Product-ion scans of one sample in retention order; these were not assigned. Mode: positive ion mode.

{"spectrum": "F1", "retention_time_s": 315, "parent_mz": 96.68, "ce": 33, "masses": [95.89, 96.97], "heights": [999, 448]}

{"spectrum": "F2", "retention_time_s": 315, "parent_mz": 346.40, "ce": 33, "masses": [119.11, 135.18, 145.14, 147.12, 171.27, 175.19, 187.28, 189.23, 191.13, 205.69, 212.71, 222.44, 223.22, 240.00, 242.40, 243.46, 249.08, 255.20, 261.46, 266.14, 275.46, 287.61, 288.51, 289.22, 291.27, 299.66, 303.36, 308.81, 310.53, 311.24, 315.06, 317.28, 327.54, 328.40, 329.32, 346.55], "heights": [115, 72, 61, 68, 120, 179, 73, 418, 74, 76, 72, 660, 70, 198, 100, 94, 82, 177, 475, 100, 63, 179, 121, 347, 124, 225, 74, 53, 97, 63, 205, 78, 999, 654, 960, 171]}

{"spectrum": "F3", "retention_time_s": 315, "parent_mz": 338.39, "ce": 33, "masses": [108.99, 111.01, 121.11, 123.14, 128.12, 135.09, 141.98, 149.12, 153.19, 156.22, 163.10, 167.05, 170.12, 177.06, 184.23, 191.32, 195.12, 198.13, 205.26, 207.14, 212.36, 219.26, 223.30, 226.21, 233.32, 240.22, 247.38, 254.37, 268.21, 282.44, 296.42, 303.35, 304.30, 319.22, 321.37, 322.32], "heights": [28, 21, 20, 25, 38, 32, 30, 56, 19, 28, 46, 19, 24, 42, 31, 29, 18, 35, 33, 17, 55, 23, 23, 51, 24, 69, 23, 71, 54, 49, 25, 658, 61, 19, 999, 52]}

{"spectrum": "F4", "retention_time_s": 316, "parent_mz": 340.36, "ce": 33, "masses": [109.06, 111.11, 135.12, 137.03, 151.09, 159.14, 173.21, 177.21, 179.15, 191.23, 195.28, 199.19, 203.18, 213.27, 219.17, 221.26, 227.38, 229.29, 241.32, 243.26, 247.15, 255.28, 259.18, 261.23, 269.27, 287.17, 303.68, 304.46, 305.23, 312.19, 313.34, 321.59, 322.23, 323.41], "heights": [13, 14, 12, 38, 11, 15, 12, 57, 20, 14, 45, 11, 115, 18, 10, 36, 13, 67, 11, 203, 22, 11, 32, 426, 178, 740, 40, 201, 91, 51, 12, 116, 999, 31]}

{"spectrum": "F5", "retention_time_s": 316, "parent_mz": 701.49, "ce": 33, "masses": [227.04, 395.35, 396.44, 497.32, 498.38, 599.28, 600.46, 683.48, 684.63], "heights": [18, 96, 23, 999, 227, 34, 12, 44, 11]}

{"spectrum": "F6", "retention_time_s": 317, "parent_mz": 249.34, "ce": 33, "masses": [137.00, 193.13, 194.22, 231.00, 233.25], "heights": [28, 999, 106, 13, 11]}

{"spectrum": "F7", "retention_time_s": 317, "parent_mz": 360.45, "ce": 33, "masses": [163.18, 297.34, 301.33, 327.43, 341.44, 342.87], "heights": [126, 34, 30, 16, 38, 999]}

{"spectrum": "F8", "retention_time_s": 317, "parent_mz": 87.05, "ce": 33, "masses": [86.01, 86.93], "heights": [109, 999]}

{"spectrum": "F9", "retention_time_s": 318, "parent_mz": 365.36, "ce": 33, "masses": [163.01, 195.33, 237.15, 243.04, 244.21, 319.46, 320.40, 333.40, 346.41, 347.34, 348.16], "heights": [10, 11, 28, 999, 98, 23, 14, 44, 26, 97, 14]}

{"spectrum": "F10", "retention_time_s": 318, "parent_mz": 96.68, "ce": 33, "masses": [96.01, 96.99], "heights": [999, 205]}

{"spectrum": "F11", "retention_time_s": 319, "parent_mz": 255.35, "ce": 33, "masses": [99.87, 130.04, 131.13, 156.07], "heights": [10, 999, 29, 135]}

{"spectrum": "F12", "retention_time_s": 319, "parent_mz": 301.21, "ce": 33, "masses": [134.26, 159.04, 170.90, 173.09, 189.17, 245.18, 246.26, 255.37, 256.28, 283.18], "heights": [10, 10, 61, 20, 30, 999, 95, 136, 28, 175]}

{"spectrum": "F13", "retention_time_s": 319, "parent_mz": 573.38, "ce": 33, "masses": [226.86, 268.27, 278.84, 301.21, 331.38, 347.37, 348.48, 360.27, 371.67, 372.42, 427.32, 437.27, 474.79, 483.40, 485.42, 503.64, 505.34, 510.46, 513.52, 515.68, 525.91, 526.60, 527.39, 529.37, 530.56, 534.40, 536.53, 537.51, 540.33, 541.50, 542.90, 543.80, 551.74, 554.81, 555.51, 556.62], "heights": [94, 121, 136, 101, 87, 96, 98, 94, 116, 130, 111, 80, 93, 100, 229, 166, 119, 92, 123, 88, 267, 143, 210, 190, 98, 173, 78, 116, 132, 999, 266, 254, 113, 447, 378, 88]}

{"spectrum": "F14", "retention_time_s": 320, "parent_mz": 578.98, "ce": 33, "masses": [301.11, 509.43, 510.52], "heights": [999, 22, 11]}

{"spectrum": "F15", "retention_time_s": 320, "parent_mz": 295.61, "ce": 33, "masses": [122.97, 137.03, 138.96, 151.10, 153.27, 168.91, 173.10, 175.13, 177.23, 183.28, 193.21, 197.16, 203.15, 205.29, 207.14, 208.41, 210.24, 221.18, 227.00, 232.81, 233.93, 239.05, 241.21, 248.30, 249.29, 250.79, 258.28, 259.41, 262.35, 263.25, 266.17, 267.10, 276.26, 277.24, 278.19, 280.58], "heights": [28, 69, 18, 37, 17, 15, 16, 23, 23, 18, 28, 23, 17, 16, 27, 15, 60, 20, 83, 141, 18, 18, 25, 20, 42, 72, 23, 69, 29, 77, 17, 31, 119, 999, 63, 21]}

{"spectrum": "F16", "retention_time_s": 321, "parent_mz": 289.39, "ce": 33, "masses": [94.84, 109.05, 119.08, 121.13, 123.03, 133.06, 135.13, 147.11, 149.16, 161.10, 163.12, 165.02, 173.13, 175.27, 177.19, 179.06, 187.16, 189.00, 191.12, 201.20, 203.25, 205.42, 215.10, 229.32, 231.17, 233.34, 243.34, 245.28, 271.29, 272.34], "heights": [13, 19, 11, 10, 17, 19, 22, 19, 23, 21, 20, 21, 22, 18, 16, 13, 18, 20, 18, 27, 17, 21, 67, 31, 86, 17, 11, 41, 999, 20]}

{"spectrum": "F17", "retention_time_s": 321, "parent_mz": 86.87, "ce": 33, "masses": [86.17, 86.95], "heights": [118, 999]}

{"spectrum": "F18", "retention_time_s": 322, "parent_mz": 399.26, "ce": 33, "masses": [143.02, 199.01, 225.17, 299.20, 300.37, 342.23, 343.32, 380.83], "heights": [10, 341, 19, 999, 22, 29, 11, 13]}

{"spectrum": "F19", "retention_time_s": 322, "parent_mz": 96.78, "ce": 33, "masses": [95.90, 96.94], "heights": [999, 238]}

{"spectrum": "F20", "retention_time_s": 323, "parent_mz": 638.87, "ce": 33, "masses": [283.39, 284.38, 311.38, 312.48, 328.52, 356.48, 620.69, 621.74], "heights": [829, 121, 999, 151, 20, 12, 23, 13]}

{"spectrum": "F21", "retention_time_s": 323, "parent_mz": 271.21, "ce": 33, "masses": [80.93, 92.94, 94.99, 105.00, 107.05, 108.98, 111.04, 119.04, 120.93, 122.90, 131.12, 133.08, 135.08, 137.19, 145.01, 147.10, 149.02, 159.12, 161.07, 163.09, 173.21, 175.12, 177.18, 187.03, 189.12, 191.26, 201.21, 202.24, 203.30, 215.18, 216.13, 228.55, 229.25, 242.55, 243.21, 253.15], "heights": [35, 29, 101, 66, 68, 109, 27, 216, 131, 141, 26, 171, 179, 41, 81, 342, 207, 223, 301, 228, 290, 236, 294, 490, 237, 80, 606, 26, 33, 999, 34, 41, 410, 23, 143, 38]}

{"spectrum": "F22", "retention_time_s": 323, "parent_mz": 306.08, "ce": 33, "masses": [123.13, 133.13, 147.18, 148.93, 163.14, 165.24, 173.16, 181.10, 187.13, 189.16, 201.09, 205.28, 215.17, 217.13, 229.28, 231.40, 233.17, 243.26, 245.18, 247.13, 259.37, 261.30, 269.27, 271.33, 272.55, 273.39, 287.29, 288.23, 289.26], "heights": [11, 14, 15, 11, 15, 20, 12, 12, 13, 17, 19, 14, 35, 14, 43, 52, 17, 24, 19, 11, 21, 12, 31, 699, 14, 40, 152, 211, 999]}

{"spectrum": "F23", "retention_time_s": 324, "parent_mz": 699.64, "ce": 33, "masses": [347.18, 365.24, 421.28, 537.53, 538.51], "heights": [24, 71, 36, 999, 276]}

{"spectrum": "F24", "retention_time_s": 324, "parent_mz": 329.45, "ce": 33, "masses": [311.33, 312.39], "heights": [999, 204]}

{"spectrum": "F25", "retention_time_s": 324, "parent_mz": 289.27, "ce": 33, "masses": [94.86, 106.93, 109.08, 111.02, 119.08, 121.06, 123.09, 133.08, 135.13, 137.07, 147.15, 149.20, 159.20, 161.09, 163.10, 165.11, 167.12, 173.09, 175.19, 177.28, 179.12, 181.19, 187.13, 189.20, 191.10, 201.28, 203.15, 205.24, 215.20, 229.22, 231.16, 233.18, 245.26, 271.33], "heights": [19, 11, 22, 20, 17, 13, 26, 50, 51, 17, 34, 24, 15, 44, 30, 28, 14, 16, 25, 26, 28, 10, 22, 19, 12, 40, 32, 29, 70, 33, 309, 24, 97, 999]}

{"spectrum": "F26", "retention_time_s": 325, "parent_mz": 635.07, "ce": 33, "masses": [264.09, 266.45, 268.33, 283.07, 287.30, 301.15, 309.69, 321.56, 327.54, 328.36, 329.34, 337.47, 341.15, 354.80, 393.42, 424.43, 440.68, 471.29, 480.20, 506.61, 545.53, 548.45, 566.38, 573.39, 574.63, 575.64, 589.45, 597.94, 599.65, 601.78, 603.00, 603.64, 615.56, 616.84, 617.81, 618.67], "heights": [23, 26, 55, 37, 20, 21, 23, 31, 75, 26, 999, 33, 94, 21, 19, 25, 24, 20, 29, 26, 21, 25, 44, 38, 39, 23, 27, 49, 23, 69, 26, 44, 57, 213, 187, 28]}

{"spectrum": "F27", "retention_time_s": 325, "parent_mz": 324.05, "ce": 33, "masses": [100.01, 113.02, 169.17, 175.98, 182.20, 187.20, 189.06, 194.31, 220.36, 221.28, 225.19, 226.97, 229.62, 233.31, 239.26, 243.29, 244.32, 257.12, 259.58, 261.87, 262.49, 278.42, 280.41, 286.36, 287.46, 288.44, 291.26, 293.04, 294.55, 295.23, 297.34, 305.37, 306.30, 307.29, 308.29, 309.61], "heights": [190, 82, 43, 40, 45, 51, 59, 75, 40, 130, 112, 42, 40, 65, 80, 55, 102, 42, 60, 55, 104, 83, 134, 87, 252, 196, 81, 93, 86, 52, 97, 442, 999, 281, 101, 53]}

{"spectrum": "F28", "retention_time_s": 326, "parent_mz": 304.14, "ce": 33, "masses": [111.00, 199.07, 271.33, 285.98, 286.85], "heights": [23, 205, 33, 57, 999]}

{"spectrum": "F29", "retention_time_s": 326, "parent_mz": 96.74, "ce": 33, "masses": [95.92, 96.95], "heights": [999, 143]}

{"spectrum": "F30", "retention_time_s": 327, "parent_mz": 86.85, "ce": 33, "masses": [54.92, 86.85], "heights": [1, 999]}

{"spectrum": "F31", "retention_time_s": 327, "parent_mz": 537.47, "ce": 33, "masses": [185.14, 203.00, 220.97, 233.08, 259.14, 260.19, 281.22, 282.14, 283.23, 293.12, 298.42, 299.26, 313.42, 320.61, 336.69, 337.33, 341.40, 357.44, 374.36, 375.45, 376.50, 429.02, 447.60, 468.49, 469.36, 481.49, 491.65, 493.84, 501.47, 503.02, 504.16, 505.38, 508.12, 519.00, 520.09, 521.10], "heights": [250, 737, 34, 25, 630, 41, 586, 175, 59, 34, 162, 70, 28, 56, 46, 26, 56, 25, 30, 887, 108, 36, 26, 70, 68, 95, 30, 28, 70, 320, 164, 79, 33, 999, 270, 80]}

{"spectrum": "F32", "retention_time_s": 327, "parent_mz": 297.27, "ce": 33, "masses": [183.10, 251.22, 261.17, 279.26], "heights": [236, 12, 11, 999]}

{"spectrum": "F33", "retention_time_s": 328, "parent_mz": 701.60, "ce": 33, "masses": [333.26, 347.10, 357.33, 365.34, 421.32, 429.41, 539.49, 540.49, 683.41, 684.55], "heights": [15, 16, 11, 47, 22, 16, 848, 219, 999, 117]}

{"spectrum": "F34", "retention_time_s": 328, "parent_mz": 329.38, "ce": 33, "masses": [117.02, 169.18, 176.23, 184.68, 187.07, 188.30, 189.20, 191.20, 199.03, 225.10, 227.21, 253.17, 261.23, 265.57, 269.19, 270.09, 273.22, 279.30, 280.44, 282.35, 283.37, 284.41, 292.31, 293.12, 296.10, 297.00, 297.93, 298.82, 300.29, 301.34, 310.37, 311.36, 312.42, 313.59, 314.50], "heights": [13, 15, 12, 10, 999, 28, 24, 10, 24, 22, 57, 14, 15, 14, 416, 11, 36, 16, 19, 46, 108, 15, 26, 49, 14, 86, 24, 12, 20, 13, 231, 939, 127, 19, 12]}

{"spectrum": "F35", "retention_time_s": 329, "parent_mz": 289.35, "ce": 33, "masses": [94.98, 107.11, 109.09, 110.97, 119.09, 121.06, 123.03, 133.11, 134.98, 137.05, 147.17, 149.12, 151.11, 159.00, 161.14, 163.01, 165.02, 167.14, 173.23, 175.12, 177.24, 179.20, 187.00, 189.09, 191.30, 201.20, 203.25, 205.17, 215.23, 219.23, 229.18, 231.16, 233.36, 245.38, 261.31, 271.28], "heights": [27, 19, 26, 25, 20, 18, 39, 57, 64, 20, 37, 29, 18, 14, 55, 35, 44, 15, 23, 28, 30, 39, 25, 23, 14, 47, 35, 42, 100, 16, 42, 229, 39, 103, 19, 999]}

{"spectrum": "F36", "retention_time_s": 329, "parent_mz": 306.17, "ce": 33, "masses": [110.97, 119.04, 122.98, 133.08, 147.01, 149.07, 159.11, 161.11, 163.28, 165.10, 173.15, 175.20, 177.12, 179.07, 187.21, 189.23, 191.17, 201.27, 203.19, 205.27, 215.24, 217.35, 219.24, 229.24, 231.18, 233.06, 245.19, 261.26, 271.29, 287.63, 289.26], "heights": [20, 26, 28, 23, 22, 13, 19, 15, 15, 20, 12, 12, 20, 58, 13, 14, 14, 18, 13, 74, 141, 12, 15, 19, 67, 190, 12, 22, 539, 17, 999]}

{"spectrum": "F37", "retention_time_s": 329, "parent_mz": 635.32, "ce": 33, "masses": [329.35], "heights": [999]}

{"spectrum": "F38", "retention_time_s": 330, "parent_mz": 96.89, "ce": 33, "masses": [95.88, 96.84], "heights": [999, 241]}

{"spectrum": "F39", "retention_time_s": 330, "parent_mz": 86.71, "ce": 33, "masses": [86.02, 86.91], "heights": [68, 999]}

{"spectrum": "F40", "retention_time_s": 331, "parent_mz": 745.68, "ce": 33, "masses": [249.13, 305.20, 467.36, 468.38, 519.47, 520.49, 583.60, 584.77], "heights": [55, 16, 999, 169, 920, 202, 31, 12]}

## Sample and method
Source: Nicotiana tabacum
Strain: White Burley
Material: leaf
Method: LC-MS positive ion mode, Thermo LTQ
Data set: M-CMV infected Nicotiana tabacum
Repository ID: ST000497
